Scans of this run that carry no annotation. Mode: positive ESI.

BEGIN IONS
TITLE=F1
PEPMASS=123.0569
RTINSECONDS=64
78.0358 11
79.0452 1
80.0508 71
81.0531 4
95.0605 3
96.0459 12
97.0500 3
105.0460 3
106.0300 2
123.0566 100
END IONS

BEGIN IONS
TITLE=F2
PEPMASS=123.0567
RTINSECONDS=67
78.0349 8
80.0511 62
81.0542 2
96.0458 16
123.0568 100
END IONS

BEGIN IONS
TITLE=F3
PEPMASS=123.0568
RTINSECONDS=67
78.0348 8
79.0435 1
80.0512 66
95.0608 2
96.0460 21
105.0438 2
106.0291 2
123.0570 100
END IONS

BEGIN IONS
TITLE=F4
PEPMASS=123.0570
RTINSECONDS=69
78.0363 15
80.0512 77
96.0464 17
97.0482 2
106.0324 2
123.0566 100
END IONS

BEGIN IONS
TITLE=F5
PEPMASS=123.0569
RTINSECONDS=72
78.0350 8
80.0511 78
95.0629 5
96.0461 24
105.0457 2
106.0303 3
123.0572 100
END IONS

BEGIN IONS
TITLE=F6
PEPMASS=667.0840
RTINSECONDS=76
97.0304 18
120.0143 2
136.0633 100
137.0632 4
138.0270 5
166.0747 3
177.0009 3
190.0276 2
192.0266 2
194.0531 2
204.0339 4
287.9511 2
348.0709 24
349.0753 2
352.0926 2
354.4187 2
429.8739 3
549.9051 2
557.6938 2
635.7318 3
638.7057 2
END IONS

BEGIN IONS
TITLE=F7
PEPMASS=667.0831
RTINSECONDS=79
97.0294 13
98.0677 2
99.0368 2
136.0634 100
137.0442 2
137.0677 5
138.0551 4
141.0789 2
204.0390 3
320.0343 3
348.0729 16
387.9978 2
667.0862 4
END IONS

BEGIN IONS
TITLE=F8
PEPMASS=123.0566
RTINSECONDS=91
78.0362 9
80.0511 79
81.0561 2
96.0454 27
105.0432 2
106.0285 2
123.0569 100
END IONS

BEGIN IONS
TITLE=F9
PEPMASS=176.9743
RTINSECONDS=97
80.9927 14
81.0731 28
86.0622 13
89.9667 13
89.9761 15
90.9082 8
91.0575 22
93.0733 13
110.9808 12
114.9988 11
118.0640 13
123.0174 13
125.0019 6
130.0674 100
131.0682 10
131.9796 11
135.0091 9
142.0938 11
147.0291 9
148.0655 10
149.0379 10
150.0182 11
153.0202 9
157.9855 10
158.0615 51
159.9830 7
167.0272 6
END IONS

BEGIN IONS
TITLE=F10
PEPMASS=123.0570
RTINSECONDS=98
78.0355 9
80.0515 99
81.0532 3
96.0461 21
106.0322 2
123.0573 100
END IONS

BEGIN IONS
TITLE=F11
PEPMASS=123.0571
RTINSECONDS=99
78.0358 14
80.0511 92
81.0541 3
96.0457 22
106.0305 2
123.0571 100
END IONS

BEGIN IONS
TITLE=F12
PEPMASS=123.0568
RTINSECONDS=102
78.0359 9
80.0511 67
81.0525 3
96.0453 25
106.0311 1
123.0568 100
END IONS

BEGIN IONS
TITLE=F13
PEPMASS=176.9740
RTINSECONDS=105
79.0011 33
85.0258 12
92.0138 18
96.9955 14
100.9933 18
107.9735 11
108.9570 8
108.9893 12
112.9111 10
112.9524 10
114.9638 14
119.0106 15
119.0489 13
122.9683 5
123.0249 11
125.0060 11
126.9745 13
128.0047 19
130.0643 100
133.9782 11
134.9780 14
143.9314 10
146.9638 14
150.9825 9
158.0624 29
162.9664 6
167.0245 13
END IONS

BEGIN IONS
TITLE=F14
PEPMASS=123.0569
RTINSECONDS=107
78.0354 6
80.0514 68
96.0455 17
106.0308 4
108.0399 1
123.0571 100
END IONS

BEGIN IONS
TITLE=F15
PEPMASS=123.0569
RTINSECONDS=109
78.0354 7
79.0424 1
80.0513 66
81.0555 5
96.0469 11
106.0327 2
123.0571 100
END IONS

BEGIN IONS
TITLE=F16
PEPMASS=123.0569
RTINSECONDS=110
78.0356 10
79.0441 2
80.0513 64
81.0521 2
96.0469 18
106.0296 3
123.0568 100
END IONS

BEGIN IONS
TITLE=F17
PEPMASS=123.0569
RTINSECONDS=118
78.0353 9
80.0511 66
81.0569 3
96.0466 19
105.0491 1
106.0294 5
123.0568 100
END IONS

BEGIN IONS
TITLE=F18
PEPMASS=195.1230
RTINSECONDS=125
76.9835 8
90.9420 9
107.0517 23
107.0827 7
108.0543 5
114.0542 5
116.9629 13
128.0006 4
131.0849 8
135.0458 100
136.0492 15
137.0573 6
140.9551 7
147.0512 5
153.1385 8
161.1089 6
165.9861 6
184.1048 9
188.9284 6
195.1216 9
END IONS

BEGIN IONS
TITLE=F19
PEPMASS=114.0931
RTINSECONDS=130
79.0563 15
81.0564 1
84.0842 1
85.0660 1
86.0980 3
90.9494 4
91.0572 1
95.0524 1
96.0548 1
96.0828 13
97.0673 4
97.0860 1
100.9449 2
105.0476 2
108.9626 2
114.0931 100
END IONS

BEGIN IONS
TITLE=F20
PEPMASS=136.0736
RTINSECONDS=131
79.0635 43
81.0367 26
83.9586 29
88.9517 25
94.0430 29
95.0500 23
99.0445 14
108.9569 34
109.0522 100
119.0370 92
END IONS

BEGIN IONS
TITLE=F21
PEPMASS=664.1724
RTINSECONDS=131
84.0465 24
84.0830 29
85.0653 16
99.0576 19
101.0178 15
113.0606 16
124.0773 19
130.0344 40
130.0506 20
131.0470 29
136.0630 47
142.0885 73
157.1115 15
175.0560 17
177.0343 89
183.1154 15
184.0979 34
185.0416 19
231.0459 36
259.1127 23
261.1291 27
293.0984 31
437.1540 67
438.1577 18
566.1967 100
567.1951 20
568.1928 14
664.1760 40
END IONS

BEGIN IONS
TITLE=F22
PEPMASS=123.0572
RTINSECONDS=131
78.0357 9
80.0514 84
81.0538 2
96.0454 19
106.0294 2
123.0576 100
END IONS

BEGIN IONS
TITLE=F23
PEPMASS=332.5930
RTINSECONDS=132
79.0561 14
80.0545 11
81.0359 10
83.0666 10
84.0461 100
84.0826 17
85.0431 30
85.0663 16
86.0987 20
93.0723 7
96.0429 7
100.0799 7
105.9801 7
107.9941 7
110.0731 12
113.0617 8
120.0817 9
124.0811 7
131.0451 8
136.0587 10
142.0902 21
166.0879 6
184.0967 10
227.1407 8
252.0818 7
261.1323 14
262.1300 8
293.1034 10
END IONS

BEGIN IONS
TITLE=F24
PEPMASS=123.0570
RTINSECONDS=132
78.0357 10
80.0513 100
81.0563 2
96.0462 19
106.0317 5
123.0573 95
END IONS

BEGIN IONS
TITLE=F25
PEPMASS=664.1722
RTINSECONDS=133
84.0469 34
84.0825 23
85.0671 19
86.0975 23
98.9865 15
110.0728 14
113.0363 15
113.0619 14
124.0770 23
129.1035 16
130.0506 53
131.0463 36
136.0648 25
142.0882 82
157.1107 17
175.0571 19
177.0345 100
184.0986 31
185.0396 17
231.0458 42
259.1110 25
261.1281 18
293.1002 44
437.1536 72
438.1577 21
566.1978 80
567.1981 31
664.1724 37
END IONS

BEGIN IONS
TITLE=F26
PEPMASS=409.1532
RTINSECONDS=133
83.0520 27
84.0464 61
84.0827 90
86.0982 63
93.0454 14
95.0524 24
105.0456 13
105.0724 15
107.0508 13
109.0664 14
110.0719 69
116.0667 12
120.0835 24
125.0003 18
126.0263 46
127.0331 100
133.0781 14
136.0660 34
152.0206 15
153.0131 13
167.0679 14
184.0747 25
185.1035 31
196.0793 13
218.0823 24
251.1271 14
307.1124 33
368.2027 18
END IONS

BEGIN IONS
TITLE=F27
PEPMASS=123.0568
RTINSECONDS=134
78.0362 13
80.0513 100
95.0620 2
96.0463 19
106.0331 6
123.0569 89
END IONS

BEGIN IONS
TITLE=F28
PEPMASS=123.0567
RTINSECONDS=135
78.0351 8
80.0508 89
96.0457 22
106.0292 2
123.0565 100
END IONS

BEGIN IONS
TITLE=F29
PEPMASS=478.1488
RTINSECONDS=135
76.0228 40
79.0548 12
83.0516 11
83.0616 15
84.0460 100
84.0823 56
85.0299 12
85.0414 16
86.0975 36
91.0549 11
92.0171 16
95.0543 15
110.0731 57
120.0807 31
125.0008 25
126.0342 12
127.0352 11
130.0530 23
130.0720 12
131.0472 14
154.0323 16
162.0207 15
168.0527 17
170.0823 11
177.0341 38
179.0515 17
184.0746 37
231.0424 17
END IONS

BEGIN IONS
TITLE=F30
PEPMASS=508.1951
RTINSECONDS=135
76.0229 77
81.0357 19
81.0721 22
84.0461 100
84.0822 87
85.0340 18
86.0976 81
91.0572 20
93.0705 18
104.1073 29
105.0716 17
109.0647 31
110.0723 63
111.0456 37
112.0250 19
120.0824 70
121.0673 27
123.0819 30
125.0043 29
129.1025 32
130.0506 23
131.0458 26
133.0649 22
136.0760 43
145.0643 22
177.0351 30
184.0719 68
189.0333 23
END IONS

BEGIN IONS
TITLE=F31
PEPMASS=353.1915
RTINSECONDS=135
84.0458 25
84.0820 86
85.0292 8
86.0977 29
88.0407 12
91.0559 100
95.0626 9
98.0261 6
107.0508 18
108.0497 7
108.0827 5
109.0674 9
119.0499 40
120.0820 8
123.0560 8
127.0333 7
129.1025 27
135.0464 6
136.0772 64
141.0708 5
155.1193 5
157.0677 6
181.0141 5
185.0990 8
202.1244 6
205.1338 6
215.1408 5
217.0863 5
END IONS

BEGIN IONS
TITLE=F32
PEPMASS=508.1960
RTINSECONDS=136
76.0221 30
76.0418 18
84.0463 92
84.0819 100
86.0985 94
93.0716 30
94.0656 14
95.0516 21
102.0551 15
104.1113 16
109.0298 20
109.0636 16
110.0723 41
111.0468 15
115.0879 14
116.0179 21
120.0822 58
121.0661 23
125.0008 31
129.1043 49
130.0518 33
136.0760 18
151.0757 19
181.0625 16
184.0742 62
185.0370 21
188.0666 14
308.0912 18
END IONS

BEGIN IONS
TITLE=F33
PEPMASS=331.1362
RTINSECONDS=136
81.0349 50
81.0727 29
82.0697 34
83.0629 34
84.0459 67
84.0813 100
85.0295 29
85.0657 34
86.0978 81
90.0574 50
91.0583 35
93.0701 41
95.0494 47
103.0545 42
105.0733 27
107.0502 28
108.0715 31
120.0825 54
125.0184 49
127.0333 37
129.1020 42
134.0661 26
151.0035 34
175.0760 28
201.1312 26
216.1469 38
247.1205 63
331.1364 63
END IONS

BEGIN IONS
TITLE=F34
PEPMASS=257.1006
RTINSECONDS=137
79.0559 5
82.0370 5
83.0520 5
84.0488 4
84.0799 5
85.0294 18
91.0565 6
93.0597 5
95.0505 5
97.0562 4
103.0262 4
104.0484 4
105.0594 17
106.0632 5
115.0549 12
118.0676 30
127.0346 5
127.0775 4
135.0156 4
144.1060 6
149.1197 6
152.0716 10
166.0478 5
179.0837 4
193.1108 5
198.0593 6
226.0775 4
257.1007 100
END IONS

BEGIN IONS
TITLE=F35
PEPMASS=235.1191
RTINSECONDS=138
77.0080 7
79.0544 10
80.0523 7
81.0702 11
82.0745 7
83.0516 100
84.0526 6
84.0826 16
93.0702 10
94.0561 9
95.0494 6
100.0786 6
101.0616 67
105.0719 10
106.0416 7
107.0523 11
111.0485 53
120.0798 12
125.0597 6
129.0559 16
130.9831 8
155.0719 76
156.0769 9
161.0665 9
173.0809 44
174.1001 8
177.0578 12
186.0574 7
END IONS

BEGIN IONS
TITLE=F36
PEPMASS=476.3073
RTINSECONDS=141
76.0216 5
79.0559 9
81.0354 10
84.0461 17
84.0819 11
86.0981 66
87.0992 4
89.0591 4
91.0548 7
98.9849 11
104.1091 18
105.0486 4
105.0717 5
107.0862 6
110.0725 5
120.0806 6
125.0013 59
128.0635 7
129.0715 4
129.1035 7
130.1084 4
131.0881 6
133.0889 7
147.0998 4
162.0221 5
184.0741 100
185.0987 6
186.1049 4
END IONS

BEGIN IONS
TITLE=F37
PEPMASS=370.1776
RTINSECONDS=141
79.0564 8
83.0504 10
84.0457 10
95.0864 9
98.0057 11
99.0149 18
100.0250 8
105.0479 9
109.1013 9
110.0698 11
111.0410 8
111.0554 10
125.0200 12
126.0271 42
127.0341 100
129.0270 7
136.0821 7
152.0411 12
185.0982 9
207.0937 7
215.1261 8
221.1153 9
223.1288 11
229.1454 7
265.1390 24
267.1199 41
324.2097 11
326.1892 10
END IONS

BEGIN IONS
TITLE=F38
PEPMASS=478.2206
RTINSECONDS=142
79.0551 10
81.0366 7
84.0468 8
84.0817 8
86.0977 69
91.0557 5
93.0712 4
95.0498 4
98.9850 5
102.0546 4
104.1088 39
105.0725 5
110.0736 6
116.0168 4
125.0013 62
127.0299 4
129.0702 5
129.1042 5
130.0501 7
131.0875 4
136.0746 3
166.0645 4
177.0332 3
184.0753 100
185.0793 7
185.1011 5
460.2135 5
478.2194 20
END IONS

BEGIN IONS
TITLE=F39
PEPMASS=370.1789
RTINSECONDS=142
86.0969 6
99.0158 9
100.0215 12
107.0720 4
109.1026 4
111.0588 5
125.0209 6
126.0264 13
127.0342 100
128.0584 4
143.0833 4
150.0250 4
152.0414 4
153.0147 6
163.1252 5
173.0685 5
184.0865 5
185.1002 10
209.0207 4
221.1096 4
223.1285 9
265.1393 16
266.1401 5
267.1160 23
268.1190 5
326.1907 20
368.1995 8
370.1787 15
END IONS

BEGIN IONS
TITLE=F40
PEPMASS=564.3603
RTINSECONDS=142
76.0220 23
83.0646 20
84.0466 56
84.0834 65
86.0977 100
89.0606 22
93.0711 24
95.0520 22
98.9845 40
110.0735 98
111.0436 20
120.0846 72
125.0012 59
129.1026 50
130.0508 25
131.0535 23
131.0874 14
133.0906 17
136.0690 24
138.1318 14
141.1046 14
155.0766 19
158.1005 14
184.0751 82
185.0921 16
209.1333 16
231.0471 15
547.3336 14
END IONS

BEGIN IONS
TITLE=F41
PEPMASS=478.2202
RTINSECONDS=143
76.0240 8
79.0560 7
84.0463 25
84.0829 13
85.0835 6
86.0981 69
91.0556 18
98.9864 7
104.1088 27
105.0702 7
116.0216 6
119.0515 14
125.0024 62
127.0311 6
129.1029 21
130.0531 7
131.0510 9
136.0737 7
155.0863 7
169.0696 6
169.0955 8
177.0327 6
184.0744 100
185.0763 12
285.1259 6
331.1364 6
476.1931 8
478.2159 19
END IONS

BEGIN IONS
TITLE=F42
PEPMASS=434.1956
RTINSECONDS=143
76.0234 49
79.0555 18
81.0713 25
83.0514 13
84.0463 53
84.0823 16
85.0127 14
86.0981 77
86.9931 14
91.0565 20
95.0868 20
102.0546 12
104.1088 61
110.0734 19
115.0207 11
115.0590 10
116.0175 11
125.0028 48
125.0984 10
129.1031 9
141.0723 10
157.0707 10
170.0795 13
182.0784 9
184.0756 100
227.0767 10
392.1742 12
434.2008 17
END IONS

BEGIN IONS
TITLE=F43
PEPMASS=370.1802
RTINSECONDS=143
79.0552 8
81.0351 7
83.0523 8
84.0463 7
91.0558 8
93.0707 9
94.0547 6
95.0866 6
98.9854 7
104.1075 8
105.0699 12
120.0804 12
123.0571 7
125.0185 16
126.0257 22
127.0337 100
142.0214 6
150.0252 6
152.0423 10
153.0486 10
160.0750 6
170.0705 8
173.0639 9
184.0893 8
185.0990 15
195.0962 5
265.1372 19
267.1176 21
END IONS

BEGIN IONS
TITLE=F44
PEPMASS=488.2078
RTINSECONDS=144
76.0232 87
79.0571 28
83.0505 78
84.0461 100
84.0826 41
86.0992 87
91.0583 27
93.0732 37
95.0482 20
107.0506 39
110.0746 22
115.0248 49
117.0745 26
120.0813 29
121.0654 32
128.0621 21
129.0675 39
129.1035 19
130.0533 27
133.0656 21
145.0627 32
153.0685 36
163.1130 24
179.0514 45
181.0847 32
184.0762 39
213.0974 27
233.0638 24
END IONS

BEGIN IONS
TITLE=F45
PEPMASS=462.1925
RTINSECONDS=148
76.0239 28
81.0333 10
84.0471 100
85.0412 28
86.0970 11
95.0863 25
112.0441 9
113.0676 13
119.0880 17
124.9970 12
130.0525 29
131.0498 27
140.0174 13
141.0728 13
142.0349 12
145.0637 13
162.0222 16
162.0793 18
176.1455 10
177.0344 53
179.0199 12
184.0770 43
192.0515 14
195.0892 10
230.1192 11
233.0619 11
288.0688 12
462.1922 23
END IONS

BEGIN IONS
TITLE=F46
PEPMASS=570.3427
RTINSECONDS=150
79.0548 10
84.0477 5
84.0826 10
86.0605 3
86.0980 50
87.1028 9
91.0542 4
98.9858 3
102.0429 4
103.0574 3
104.1102 36
109.0663 3
110.0723 5
125.0008 27
125.0986 3
137.0827 4
148.1123 3
154.1304 5
162.0658 5
170.0309 5
170.0760 4
184.0754 100
185.0805 6
214.0853 5
369.1337 4
436.2583 5
552.3260 7
570.3374 16
END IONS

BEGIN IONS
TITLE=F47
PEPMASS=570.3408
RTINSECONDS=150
79.0563 3
83.0507 8
84.0839 7
86.0975 54
87.1002 8
93.0717 3
98.9850 6
100.9880 3
104.1082 33
105.1100 3
120.0815 6
125.0012 42
129.1049 3
133.0672 8
168.0994 3
171.1116 4
172.0209 3
184.0750 100
233.0642 5
236.1180 3
268.1791 4
282.0807 3
386.2162 4
534.3247 5
536.2454 5
552.3383 8
553.1536 3
570.3452 14
END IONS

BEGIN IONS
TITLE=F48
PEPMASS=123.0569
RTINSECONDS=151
78.0323 8
80.0513 67
80.0759 9
80.0955 3
96.0454 14
123.0571 100
END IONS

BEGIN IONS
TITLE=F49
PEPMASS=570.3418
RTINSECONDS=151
84.0441 12
85.0484 4
86.0980 47
91.0535 5
95.0853 4
100.1139 5
104.0835 4
104.1094 34
105.1142 6
110.0737 8
123.0531 5
125.0014 53
127.0247 5
129.1037 5
143.0199 4
147.0761 4
158.0906 5
184.0751 100
185.0737 8
200.0811 5
299.1073 4
412.2202 5
534.3223 7
535.3252 7
552.3152 5
553.3344 6
568.3281 6
570.3395 9
END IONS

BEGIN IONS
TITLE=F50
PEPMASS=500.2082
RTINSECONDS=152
76.0232 56
78.0179 16
81.0755 34
84.0466 100
86.0622 21
93.0728 29
105.0707 29
107.0869 18
108.0429 20
112.0398 42
116.0167 23
116.0540 18
117.0747 17
127.0193 20
130.0521 54
132.0547 17
133.1043 37
147.1192 24
158.0235 29
162.0236 22
174.1352 20
175.1121 23
177.0345 39
177.1001 19
181.0623 27
185.0389 45
226.0820 20
500.2053 21
END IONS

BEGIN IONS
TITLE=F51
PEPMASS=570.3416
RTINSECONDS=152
79.0570 9
83.0677 5
84.0473 6
86.0979 59
91.0535 3
93.0790 4
104.1088 21
109.0666 3
119.0864 5
120.0813 3
125.0012 32
126.0036 3
129.0691 3
129.1030 3
138.0358 4
141.0474 4
143.0098 4
181.0982 3
184.0756 100
185.0763 7
195.1306 3
201.0728 4
258.1062 6
356.1573 3
415.2409 3
454.2416 3
516.3112 3
568.3271 7
END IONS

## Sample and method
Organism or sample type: Mus musculus
Mass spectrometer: maXis
Health: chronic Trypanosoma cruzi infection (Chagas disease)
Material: heart tissue
Study: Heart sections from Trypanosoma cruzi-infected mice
